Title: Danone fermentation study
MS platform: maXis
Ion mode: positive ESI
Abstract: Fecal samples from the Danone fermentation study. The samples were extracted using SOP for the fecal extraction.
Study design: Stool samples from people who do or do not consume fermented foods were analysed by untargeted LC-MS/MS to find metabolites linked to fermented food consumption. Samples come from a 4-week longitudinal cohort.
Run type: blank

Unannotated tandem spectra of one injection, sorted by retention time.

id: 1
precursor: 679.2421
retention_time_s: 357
x: [105.0332, 302.0143, 337.0484, 337.1024, 338.1100, 339.1134, 352.9348, 365.1053, 365.1366, 366.0671, 366.1392, 367.1383, 376.8104, 452.0508, 459.7775, 529.2224, 543.8506, 569.6071, 582.9544]
rel: [2, 2, 5, 55, 8, 3, 3, 13, 100, 2, 27, 3, 2, 3, 2, 2, 3, 2, 2]

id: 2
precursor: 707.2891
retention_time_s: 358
x: [101.0898, 127.0140, 205.0114, 240.0091, 337.1172, 346.8208, 351.2481, 362.8608, 364.7115, 365.1382, 366.1481, 367.1339, 370.8278, 404.8387, 409.0590, 486.7345, 496.7917, 516.7649, 590.9643, 593.9148, 603.4831, 609.3600, 613.0834, 642.9807, 644.8083, 657.6548, 688.1808, 705.4589]
rel: [6, 6, 4, 4, 17, 5, 5, 4, 6, 100, 15, 5, 4, 6, 4, 7, 6, 7, 6, 5, 5, 6, 4, 4, 6, 8, 4, 12]

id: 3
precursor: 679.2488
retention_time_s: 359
x: [87.0430, 149.0599, 182.9025, 213.9884, 242.2955, 314.2886, 319.0384, 324.8150, 337.0615, 337.1048, 338.1071, 338.2215, 345.0139, 357.2400, 365.0709, 365.1350, 366.1430, 367.1367, 367.1751, 398.8079, 400.9668, 422.8104, 436.3979, 531.5967, 550.7769, 568.4908, 638.9846, 667.0790]
rel: [2, 2, 3, 2, 2, 2, 3, 2, 6, 54, 6, 2, 3, 2, 2, 100, 13, 3, 2, 3, 3, 2, 2, 5, 3, 2, 2, 2]

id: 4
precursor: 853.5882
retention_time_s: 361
x: [155.0605, 164.9200, 285.1847, 295.2366, 352.8413, 354.0785, 372.8705, 424.7663, 435.8329, 478.7962, 539.0503, 540.7331, 549.2173, 560.6785, 599.2510, 603.0355, 616.8658, 663.2433, 694.2167, 744.5901, 763.7055, 764.9955, 771.4927, 807.7831, 808.0087, 849.6085, 850.6481, 853.5904]
rel: [8, 7, 7, 7, 9, 7, 7, 7, 7, 8, 8, 8, 9, 8, 8, 7, 6, 8, 8, 7, 9, 7, 9, 14, 14, 9, 7, 100]

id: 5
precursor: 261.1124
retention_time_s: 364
x: [124.9348, 130.0518, 135.9173, 152.9947, 164.9190, 173.1343, 188.9247, 190.9506, 210.8899, 226.1591, 236.9213, 236.9676, 248.0720]
rel: [59, 89, 54, 76, 65, 81, 51, 100, 59, 68, 65, 73, 68]

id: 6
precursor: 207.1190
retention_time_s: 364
x: [105.0314, 131.0829, 136.9268, 148.0606, 148.0877, 165.1122, 166.0935, 167.1010, 174.9565, 204.0628]
rel: [29, 28, 38, 27, 29, 100, 44, 29, 28, 54]

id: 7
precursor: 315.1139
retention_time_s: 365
x: [105.0332, 149.0599, 150.0646, 151.0701]
rel: [11, 100, 10, 4]

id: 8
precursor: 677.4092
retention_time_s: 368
x: [133.0839, 149.0580, 189.1642, 210.9994, 214.9042, 236.0302, 282.9927, 295.0266, 337.1056, 338.1061, 365.0876, 365.1341, 366.1398, 367.1724, 418.9823, 428.4693, 451.0433, 472.4841, 479.0286, 479.0757, 523.2914, 533.0168, 564.7146, 609.2443, 631.3989, 632.4156, 670.8923, 677.4042]
rel: [4, 3, 3, 3, 2, 2, 3, 2, 32, 8, 6, 100, 8, 3, 3, 3, 3, 4, 2, 3, 3, 3, 4, 3, 4, 5, 3, 33]

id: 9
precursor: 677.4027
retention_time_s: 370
x: [163.0704, 174.9963, 226.9308, 235.0379, 261.1541, 296.8760, 298.9510, 316.8242, 326.8715, 337.0449, 337.1049, 337.1675, 338.1134, 347.0510, 365.1355, 366.1395, 367.1379, 369.1297, 442.7862, 467.1904, 480.0800, 487.9966, 493.9252, 555.7577, 591.1649, 631.4072, 641.8868, 677.3976]
rel: [4, 3, 3, 4, 5, 4, 4, 3, 4, 4, 69, 3, 14, 6, 100, 33, 5, 4, 3, 3, 3, 4, 4, 3, 6, 5, 4, 35]

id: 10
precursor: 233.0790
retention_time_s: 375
x: [90.9730, 105.0336, 209.0744, 215.0272, 233.0779]
rel: [6, 9, 5, 15, 100]

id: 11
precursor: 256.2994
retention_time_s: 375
x: [83.0228, 99.1170, 105.0232, 123.1177, 172.9559, 176.9608, 181.9288, 195.1413, 197.1030, 203.1417, 215.0261, 221.1792, 227.9241]
rel: [51, 100, 74, 43, 34, 36, 30, 62, 38, 57, 51, 49, 36]

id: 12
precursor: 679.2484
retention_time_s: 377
x: [337.1055, 338.1039, 365.1346, 366.1382, 385.1843, 563.0682, 593.0041, 655.0145, 676.0848, 677.3977]
rel: [46, 15, 100, 23, 2, 2, 2, 2, 3, 8]
